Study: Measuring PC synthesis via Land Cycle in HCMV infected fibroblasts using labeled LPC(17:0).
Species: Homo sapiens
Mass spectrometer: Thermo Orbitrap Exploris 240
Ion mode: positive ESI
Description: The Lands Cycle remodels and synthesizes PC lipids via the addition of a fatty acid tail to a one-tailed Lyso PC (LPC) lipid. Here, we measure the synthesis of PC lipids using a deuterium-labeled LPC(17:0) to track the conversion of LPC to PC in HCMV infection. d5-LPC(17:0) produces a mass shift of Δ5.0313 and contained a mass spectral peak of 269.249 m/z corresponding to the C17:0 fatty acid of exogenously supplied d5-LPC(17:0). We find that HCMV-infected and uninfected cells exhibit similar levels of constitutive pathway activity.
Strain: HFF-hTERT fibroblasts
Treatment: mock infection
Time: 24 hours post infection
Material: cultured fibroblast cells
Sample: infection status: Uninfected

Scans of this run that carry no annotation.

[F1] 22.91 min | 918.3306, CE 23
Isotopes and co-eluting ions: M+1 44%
247.2099 (0.37) 260.1036 (0.30) 325.1135 (1.00) 336.1161 (0.32) 578.8242 (0.41) 629.6644 (0.37) 747.0403 (0.40)

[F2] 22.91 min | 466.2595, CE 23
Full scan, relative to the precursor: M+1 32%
108.0595 (1.00) 174.9140 (0.91) 180.8596 (0.94) 268.1392 (0.92) 373.4041 (0.88) 381.6657 (0.91)

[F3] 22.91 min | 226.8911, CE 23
51.7155 (0.49) 70.7950 (0.48) 73.2197 (0.50) 79.5227 (0.46) 82.8784 (0.46) 93.9549 (0.45) 97.4769 (0.45) 126.3282 (0.47) 181.3826 (0.46) 226.8904 (1.00)

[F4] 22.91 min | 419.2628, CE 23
67.8909 (1.00) 69.9108 (0.83) 217.8611 (0.98) 339.0660 (0.83)

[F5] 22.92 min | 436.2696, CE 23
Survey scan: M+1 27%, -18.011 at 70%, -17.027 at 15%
76.0870 (0.79) 94.0274 (0.97) 133.1287 (0.80) 164.9209 (0.87) 224.9062 (0.93) 314.3150 (0.94) 321.0315 (1.00)

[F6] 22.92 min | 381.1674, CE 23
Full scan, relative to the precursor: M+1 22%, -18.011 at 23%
64.0850 (0.05) 70.9936 (0.05) 152.1521 (0.05) 164.1384 (0.04) 202.0657 (0.09) 282.1868 (0.05) 381.1674 (1.00)

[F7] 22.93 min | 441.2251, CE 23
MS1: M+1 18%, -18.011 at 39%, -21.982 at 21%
82.9010 (0.04) 223.2189 (0.03) 362.2417 (0.03) 441.2248 (1.00)

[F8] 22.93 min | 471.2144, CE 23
57.5391 (0.15) 108.7255 (0.15) 151.3744 (0.14) 235.3055 (0.16) 283.0965 (0.15) 471.2144 (1.00)

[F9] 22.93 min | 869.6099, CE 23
107.7088 (0.36) 506.3482 (0.30) 708.5404 (1.00) 717.0096 (0.29)

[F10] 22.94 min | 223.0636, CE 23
74.9477 (0.17) 126.0256 (0.17) 168.9544 (0.17) 199.8300 (0.17) 223.0638 (1.00)

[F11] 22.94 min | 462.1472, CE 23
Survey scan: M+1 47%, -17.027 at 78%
155.0333 (1.00) 172.0284 (0.81) 184.0390 (0.79) 197.8799 (0.96) 404.2295 (0.90) 409.4174 (0.87)

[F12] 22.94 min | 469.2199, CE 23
64.9456 (0.23) 69.8937 (0.21) 295.9331 (0.20) 469.2172 (1.00)

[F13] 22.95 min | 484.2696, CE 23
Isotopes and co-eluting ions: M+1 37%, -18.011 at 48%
56.9537 (0.60) 107.0451 (0.56) 261.2782 (0.55) 261.9096 (0.66) 484.2750 (1.00)

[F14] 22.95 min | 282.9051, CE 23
78.9135 (1.00)

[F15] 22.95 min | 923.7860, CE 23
377.0832 (0.09) 662.3999 (0.11) 730.5931 (0.11) 915.0112 (0.12) 923.7866 (1.00)

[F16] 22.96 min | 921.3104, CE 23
174.2244 (0.88) 245.9725 (1.00) 437.3487 (0.90) 468.7317 (0.81) 674.0250 (0.85)

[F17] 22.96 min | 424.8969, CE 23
101.9957 (0.68) 109.9238 (0.62) 121.1440 (0.70) 132.8524 (0.63) 234.0650 (1.00) 300.0163 (0.68) 300.8563 (0.60) 320.1913 (0.63)

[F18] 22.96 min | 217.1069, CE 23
97.0102 (0.22) 108.0057 (0.23) 144.8390 (0.27) 155.0706 (0.69) 167.1423 (0.27) 186.1300 (0.28) 217.1068 (1.00)

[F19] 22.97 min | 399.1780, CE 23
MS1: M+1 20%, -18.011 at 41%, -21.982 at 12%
52.1662 (0.02) 69.1852 (0.02) 72.2560 (0.02) 75.6374 (0.02) 81.9685 (0.02) 87.6901 (0.02) 89.3255 (0.02) 92.1587 (0.02) 391.7349 (0.02) 399.1775 (1.00)

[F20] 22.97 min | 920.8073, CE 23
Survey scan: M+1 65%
202.0887 (1.00) 349.3664 (0.51) 596.5492 (0.59)

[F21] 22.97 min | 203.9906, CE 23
81.1018 (0.20) 122.8957 (0.23) 144.0541 (0.22) 203.9910 (1.00)

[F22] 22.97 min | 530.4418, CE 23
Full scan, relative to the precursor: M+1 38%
93.1264 (0.86) 132.4113 (0.91) 151.4931 (1.00)

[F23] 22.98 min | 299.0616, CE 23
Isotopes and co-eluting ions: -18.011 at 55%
110.0473 (0.46) 137.8644 (0.46) 143.0764 (0.44) 225.1274 (1.00) 299.0614 (0.62)

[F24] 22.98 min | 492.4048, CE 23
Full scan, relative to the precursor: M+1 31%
54.9147 (0.85) 75.9418 (0.91) 111.0652 (0.83) 126.9213 (0.84) 167.7945 (1.00) 172.0077 (0.88) 326.2256 (0.93) 329.8898 (0.90)

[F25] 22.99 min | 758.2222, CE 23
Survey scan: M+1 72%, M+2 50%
221.0848 (0.12) 239.0951 (0.19) 281.0511 (0.28) 299.0616 (1.00) 341.0181 (0.10) 355.0699 (0.29) 359.0297 (0.26) 415.0364 (0.34) 429.0887 (0.42) 503.1084 (0.51)

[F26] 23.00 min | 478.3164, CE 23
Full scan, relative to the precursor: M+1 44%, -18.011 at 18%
55.0694 (0.86) 108.1051 (1.00) 193.1704 (0.88) 417.2012 (0.87) 424.8359 (0.93)

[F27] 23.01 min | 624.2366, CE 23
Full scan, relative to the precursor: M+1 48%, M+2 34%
88.9783 (0.92) 108.8609 (0.98) 113.9112 (0.92) 128.8400 (0.81) 164.9202 (0.85) 211.2475 (0.92) 213.8640 (1.00) 279.1033 (0.92) 573.3180 (0.89)

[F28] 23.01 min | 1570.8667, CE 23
256.1152 (0.92) 301.2058 (0.90) 434.9095 (0.95) 495.6021 (0.95) 561.0169 (0.91) 593.9763 (0.92) 1391.3910 (1.00)

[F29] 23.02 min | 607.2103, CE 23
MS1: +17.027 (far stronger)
66.8914 (0.77) 87.0759 (0.86) 88.9782 (1.00) 89.0639 (0.79) 178.8875 (0.79) 178.9724 (0.84) 198.9661 (0.85) 251.1391 (0.80) 485.1577 (0.96) 502.7032 (0.97)

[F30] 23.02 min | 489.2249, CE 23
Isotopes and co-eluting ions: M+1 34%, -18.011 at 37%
121.8669 (0.06) 157.1118 (0.06) 160.8223 (0.05) 169.1344 (0.06) 236.0003 (0.06) 243.7262 (0.06) 302.9381 (0.05) 489.2252 (1.00)

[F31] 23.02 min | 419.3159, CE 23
60.6581 (1.00) 61.3000 (0.79) 98.2564 (0.78) 103.4297 (0.75) 110.2678 (0.78) 113.8315 (0.85) 139.9218 (0.76) 218.3458 (0.79) 230.9567 (0.82) 386.9508 (0.84)

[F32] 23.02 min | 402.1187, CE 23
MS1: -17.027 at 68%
81.8996 (0.63) 184.0164 (0.62) 202.0657 (1.00) 245.2068 (0.63) 354.1470 (0.62)

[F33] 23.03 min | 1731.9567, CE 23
165.4880 (1.00) 168.7323 (0.85) 190.3911 (0.74) 240.4543 (0.80) 253.1304 (0.80) 317.0734 (0.73) 458.2789 (0.74) 697.4758 (0.72) 1054.4395 (0.77) 1119.8390 (0.90)

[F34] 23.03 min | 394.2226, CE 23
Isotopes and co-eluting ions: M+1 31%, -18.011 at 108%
63.9828 (0.49) 171.8726 (0.47) 179.1331 (0.58) 202.0888 (1.00) 205.1519 (0.59) 219.7850 (0.49) 275.2750 (0.55) 375.9931 (0.59)

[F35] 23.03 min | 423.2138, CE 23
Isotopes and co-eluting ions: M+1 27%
53.9632 (0.06) 69.0727 (0.06) 80.0175 (0.06) 139.8911 (0.06) 153.0809 (0.06) 189.9583 (0.07) 244.9648 (0.07) 312.2225 (0.06) 423.2137 (1.00)

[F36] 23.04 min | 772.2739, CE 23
107.9674 (0.63) 202.0888 (1.00) 281.7714 (0.48) 595.7729 (0.59) 718.8281 (0.63)

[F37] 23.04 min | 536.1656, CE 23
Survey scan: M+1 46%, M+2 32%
57.0637 (0.43) 116.9259 (0.43) 281.0510 (0.63) 299.0619 (1.00) 365.0348 (0.38) 411.3241 (0.40) 415.0380 (0.73) 440.3412 (0.43)

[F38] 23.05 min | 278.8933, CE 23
84.0617 (0.93) 86.0502 (1.00) 146.8335 (0.84) 241.2036 (0.92)

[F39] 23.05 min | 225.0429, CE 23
120.1598 (0.32) 225.0429 (1.00)

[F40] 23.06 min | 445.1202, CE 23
66.0964 (0.61) 75.8994 (0.55) 294.6863 (0.60) 359.0297 (1.00)

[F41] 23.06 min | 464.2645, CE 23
70.8774 (0.89) 132.1650 (0.91) 137.0717 (0.84) 162.0348 (0.95) 169.2156 (0.98) 250.2394 (0.92) 256.8363 (1.00) 294.0793 (0.98) 412.6891 (0.98) 426.2628 (0.96)

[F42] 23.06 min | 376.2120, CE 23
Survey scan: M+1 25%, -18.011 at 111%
107.1379 (0.95) 146.1763 (0.92) 153.1795 (1.00) 167.0070 (0.78)

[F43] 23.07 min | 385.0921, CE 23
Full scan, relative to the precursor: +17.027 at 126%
52.9484 (0.11) 93.0373 (0.09) 94.0082 (0.09) 149.0781 (0.10) 236.9935 (0.12) 340.1623 (0.11) 385.0917 (1.00)

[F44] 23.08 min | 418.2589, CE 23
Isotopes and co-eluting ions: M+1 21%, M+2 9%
90.9769 (0.78) 180.1071 (0.94) 410.7611 (1.00)

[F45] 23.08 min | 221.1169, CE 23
63.2038 (0.07) 76.9477 (0.07) 90.9765 (0.33) 102.2255 (0.06) 104.3084 (0.07) 115.2026 (0.08) 132.2551 (0.07) 221.1172 (1.00)

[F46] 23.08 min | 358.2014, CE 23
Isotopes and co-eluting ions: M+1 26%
50.9599 (1.00) 257.1770 (0.75) 358.2016 (0.88)

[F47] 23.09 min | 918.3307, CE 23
151.8424 (0.47) 164.8922 (0.42) 188.9968 (0.42) 244.7410 (0.47) 325.1131 (1.00) 473.8796 (0.52) 585.6848 (0.48) 594.6593 (0.50) 655.8092 (0.56)

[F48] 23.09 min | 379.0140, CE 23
55.9837 (0.87) 98.9820 (0.91) 136.1542 (0.83) 151.0189 (1.00)

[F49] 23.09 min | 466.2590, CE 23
68.9192 (0.87) 74.9328 (0.80) 76.9879 (0.81) 137.1163 (0.99) 177.0059 (0.91) 301.3357 (1.00) 319.3222 (0.82) 320.9035 (0.92)

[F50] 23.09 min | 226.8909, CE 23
54.9468 (0.55) 94.0016 (0.46) 110.0698 (0.42) 203.0245 (0.53) 226.8906 (1.00)

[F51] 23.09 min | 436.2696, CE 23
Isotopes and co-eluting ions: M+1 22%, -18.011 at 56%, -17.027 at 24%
216.1093 (0.80) 226.8699 (1.00) 351.0733 (0.88) 362.3611 (0.85)

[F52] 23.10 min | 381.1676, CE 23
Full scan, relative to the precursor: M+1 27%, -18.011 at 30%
51.9436 (0.04) 73.9573 (0.04) 76.9566 (0.05) 82.0695 (0.04) 106.0838 (0.04) 154.8201 (0.05) 202.0655 (0.09) 222.2136 (0.05) 241.9649 (0.06) 381.1671 (1.00)

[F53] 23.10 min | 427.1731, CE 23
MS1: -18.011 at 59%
79.0180 (0.14) 82.0297 (0.18) 95.9135 (0.14) 102.8765 (0.15) 227.2424 (0.14) 427.1721 (1.00)

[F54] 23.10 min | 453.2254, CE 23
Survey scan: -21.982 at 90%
89.8717 (0.39) 94.1269 (0.30) 102.1421 (0.39) 156.8421 (0.34) 175.1577 (0.43) 223.0186 (0.29) 231.8764 (0.32) 289.9771 (0.37) 344.8412 (0.36) 453.2245 (1.00)

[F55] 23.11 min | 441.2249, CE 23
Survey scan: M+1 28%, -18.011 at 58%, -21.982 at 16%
51.9164 (0.03) 80.0480 (0.04) 97.9285 (0.04) 105.8622 (0.04) 372.1855 (0.04) 441.2247 (1.00)

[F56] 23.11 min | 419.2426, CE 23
116.8835 (0.79) 219.8218 (0.86) 346.9513 (1.00) 374.7902 (0.92)

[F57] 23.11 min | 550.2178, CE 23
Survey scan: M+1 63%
238.0814 (0.89) 269.9338 (0.90) 287.9265 (1.00) 429.9164 (0.88)

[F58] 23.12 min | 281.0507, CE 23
135.9094 (0.33) 146.8887 (0.49) 270.3180 (0.41) 281.0505 (1.00)

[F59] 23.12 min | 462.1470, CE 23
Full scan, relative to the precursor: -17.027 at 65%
67.0369 (0.85) 79.0910 (1.00) 147.0072 (0.76) 206.0801 (0.75)

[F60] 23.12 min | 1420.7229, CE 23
441.3173 (0.96) 522.6132 (0.88) 754.6576 (1.00) 1372.8817 (0.98)

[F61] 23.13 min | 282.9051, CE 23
63.9683 (1.00) 89.9688 (0.81) 209.8144 (0.85)

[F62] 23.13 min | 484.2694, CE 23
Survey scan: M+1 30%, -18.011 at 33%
98.8951 (0.41) 128.1604 (0.39) 132.9536 (0.39) 484.2744 (1.00)

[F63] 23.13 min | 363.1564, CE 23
50.0435 (0.23) 80.1054 (0.24) 233.0552 (0.44) 294.8773 (0.35) 363.1569 (1.00)

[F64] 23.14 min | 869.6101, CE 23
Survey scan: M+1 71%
502.0382 (0.32) 608.0286 (0.33) 612.8165 (0.38) 613.9432 (0.31) 708.5394 (1.00) 787.5272 (0.37) 791.8218 (0.33)

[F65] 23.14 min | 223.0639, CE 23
51.0808 (0.11) 86.0867 (0.11) 171.1497 (0.11) 175.9099 (0.12) 223.0636 (1.00)

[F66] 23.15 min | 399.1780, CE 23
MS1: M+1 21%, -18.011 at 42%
71.8757 (0.02) 84.9435 (0.02) 90.1015 (0.02) 93.8660 (0.02) 176.0530 (0.02) 247.0984 (0.02) 272.9507 (0.02) 314.0593 (0.02) 380.8824 (0.02) 399.1776 (1.00)

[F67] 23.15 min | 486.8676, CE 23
114.0385 (0.49) 195.0782 (0.51) 202.0889 (1.00) 203.1810 (0.59) 231.0346 (0.49) 249.9029 (0.52) 278.9280 (0.46) 385.1947 (0.48) 442.7109 (0.47)

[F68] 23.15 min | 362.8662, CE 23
66.9476 (0.49) 71.0736 (0.48) 175.1282 (0.47) 202.0890 (0.88) 233.0545 (1.00) 239.0878 (0.43) 243.8129 (0.51) 293.8381 (0.47) 294.8787 (0.68) 361.2209 (0.43)

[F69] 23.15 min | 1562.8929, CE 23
200.8462 (0.62) 202.0887 (1.00) 341.9364 (0.60) 1013.7673 (0.69) 1096.7559 (0.78) 1207.2744 (0.91)

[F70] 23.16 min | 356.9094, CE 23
106.9993 (0.85) 230.0193 (0.81) 287.0063 (0.97) 309.9272 (1.00) 334.8389 (0.93)

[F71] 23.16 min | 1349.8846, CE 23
140.0023 (0.63) 188.1196 (0.79) 256.2343 (1.00) 310.8944 (0.67) 319.0309 (0.71) 349.6806 (0.65) 378.0152 (0.63) 385.2827 (0.70) 389.3856 (0.65) 1015.5865 (0.71)

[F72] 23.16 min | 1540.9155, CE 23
159.9004 (0.74) 210.8296 (0.71) 260.3209 (0.93) 292.3787 (0.76) 323.7599 (0.73) 358.9847 (0.72) 633.2846 (0.80) 939.5862 (0.72) 1080.5635 (1.00) 1195.5947 (0.72)

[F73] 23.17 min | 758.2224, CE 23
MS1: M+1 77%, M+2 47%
149.0452 (0.11) 221.0849 (0.15) 239.0954 (0.19) 281.0505 (0.27) 299.0617 (1.00) 355.0699 (0.38) 359.0282 (0.34) 415.0364 (0.42) 429.0892 (0.53) 503.1082 (0.58)

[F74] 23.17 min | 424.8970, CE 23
53.9418 (0.54) 140.9110 (0.54) 154.8569 (0.56) 202.0889 (1.00) 209.0669 (0.59) 214.1586 (0.55) 217.0891 (0.59) 270.9057 (0.60)

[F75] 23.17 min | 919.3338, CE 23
161.5976 (0.73) 377.8788 (0.71) 461.5381 (0.82) 731.2115 (1.00)

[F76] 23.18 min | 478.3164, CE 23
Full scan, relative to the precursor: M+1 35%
56.0156 (1.00) 69.9847 (0.88) 75.0526 (0.74) 104.9512 (0.76) 232.2433 (0.74) 281.0894 (0.93) 299.8189 (0.81) 464.7549 (0.93)

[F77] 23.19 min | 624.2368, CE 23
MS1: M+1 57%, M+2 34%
68.9875 (0.89) 88.9782 (1.00) 105.0970 (0.88) 135.9027 (0.72) 182.8588 (0.79) 239.0944 (0.75) 284.2637 (0.81) 308.8155 (0.80) 357.4275 (0.88) 426.3296 (0.85)

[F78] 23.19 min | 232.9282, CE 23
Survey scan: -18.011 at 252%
81.9646 (1.00)

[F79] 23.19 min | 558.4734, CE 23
82.9065 (1.00) 141.9485 (0.94) 180.7840 (0.80) 291.8078 (0.99) 312.7664 (0.83)

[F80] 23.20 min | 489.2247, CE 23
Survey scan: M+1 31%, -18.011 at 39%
79.0403 (0.06) 79.0575 (0.06) 89.0416 (0.06) 100.9724 (0.06) 246.1796 (0.07) 264.9813 (0.06) 418.9946 (0.09) 429.1312 (0.06) 489.2250 (1.00)

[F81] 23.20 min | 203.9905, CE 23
56.9243 (0.15) 119.9750 (0.13) 193.8034 (0.14) 203.9906 (1.00)

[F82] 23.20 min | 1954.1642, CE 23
197.9651 (0.61) 202.0889 (1.00) 230.7111 (0.66) 237.1954 (0.56) 477.1843 (0.56) 491.9308 (0.61) 522.1395 (0.61) 767.5715 (0.66) 1055.3035 (0.61) 1872.1329 (0.64)

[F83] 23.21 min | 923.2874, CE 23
201.2129 (0.24) 202.0887 (0.41) 391.1627 (0.22) 558.2797 (0.25) 565.9493 (0.25) 923.2886 (1.00)

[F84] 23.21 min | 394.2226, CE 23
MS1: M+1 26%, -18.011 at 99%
56.6117 (0.98) 104.6999 (1.00) 142.3750 (0.96) 148.2319 (0.88) 152.0477 (0.95) 273.2255 (0.97) 292.6331 (0.91)

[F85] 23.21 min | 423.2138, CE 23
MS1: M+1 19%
55.0843 (0.07) 62.9161 (0.07) 130.1191 (0.07) 134.9485 (0.08) 423.2136 (1.00)

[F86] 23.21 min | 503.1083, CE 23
124.8819 (0.28) 132.9178 (0.28) 167.0555 (0.36) 281.0508 (0.32) 299.0623 (1.00) 415.0379 (0.71)

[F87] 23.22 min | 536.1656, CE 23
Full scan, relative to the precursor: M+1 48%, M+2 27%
127.1327 (0.28) 209.0463 (0.28) 269.9518 (0.25) 281.0505 (0.34) 299.0619 (1.00) 393.3596 (0.25) 415.0337 (0.31) 438.1907 (0.29) 503.1083 (0.25)

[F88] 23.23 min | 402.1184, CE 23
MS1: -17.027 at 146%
59.2875 (0.72) 59.8910 (1.00) 84.9304 (0.76) 135.5135 (0.74) 150.2359 (0.77) 327.7521 (0.85)

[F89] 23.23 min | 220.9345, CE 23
53.0826 (0.19) 90.9766 (1.00)

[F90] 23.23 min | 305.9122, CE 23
58.8197 (0.86) 73.7015 (0.86) 79.8101 (1.00) 83.5392 (0.72) 109.5957 (0.74) 159.2560 (0.77) 198.4775 (0.73) 241.8064 (0.82)

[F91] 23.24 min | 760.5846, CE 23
299.0619 (1.00) 300.0630 (0.58) 301.0595 (0.64) 357.0686 (0.45) 359.0290 (0.39) 415.0361 (0.61) 417.0371 (0.39) 429.0886 (0.55) 431.0879 (0.57) 505.1072 (0.67)

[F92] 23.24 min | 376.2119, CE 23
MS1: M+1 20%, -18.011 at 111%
50.2106 (0.66) 78.3285 (0.65) 116.3274 (0.77) 185.6627 (0.77) 241.6926 (0.65) 326.9403 (1.00)

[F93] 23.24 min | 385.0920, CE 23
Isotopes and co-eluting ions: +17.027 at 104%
87.0170 (0.13) 112.9402 (0.11) 176.1116 (0.12) 227.1914 (0.12) 385.0919 (1.00)

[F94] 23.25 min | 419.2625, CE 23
102.1362 (0.66) 188.1340 (0.68) 282.9047 (0.98) 350.8932 (1.00) 370.0976 (0.82) 387.2803 (0.67)

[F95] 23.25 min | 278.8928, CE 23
63.0800 (1.00) 108.0798 (0.81)

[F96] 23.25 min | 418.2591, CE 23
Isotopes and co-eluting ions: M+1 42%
50.9076 (0.76) 50.9886 (0.78) 52.9343 (0.65) 74.0916 (0.70) 327.1729 (0.73) 350.8917 (1.00)

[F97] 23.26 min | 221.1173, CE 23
73.0864 (0.06) 90.9766 (0.37) 99.0342 (0.07) 147.8940 (0.07) 221.1171 (1.00)

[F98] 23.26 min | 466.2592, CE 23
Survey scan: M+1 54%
55.6410 (0.81) 57.6954 (0.75) 58.7414 (0.76) 61.0107 (0.76) 66.8928 (1.00) 95.4769 (0.71) 102.7312 (0.90) 136.7016 (0.75) 172.7529 (0.90) 177.2778 (0.73)

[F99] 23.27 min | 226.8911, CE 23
89.8942 (0.78) 98.9461 (0.82) 102.0370 (0.82) 142.8498 (0.77) 187.0980 (1.00)

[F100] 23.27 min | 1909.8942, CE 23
166.4408 (0.76) 181.9470 (0.75) 295.8415 (0.81) 347.7112 (0.89) 383.3350 (0.86) 386.4735 (0.80) 410.2908 (0.82) 685.5859 (0.84) 714.4717 (0.84) 1014.1330 (1.00)
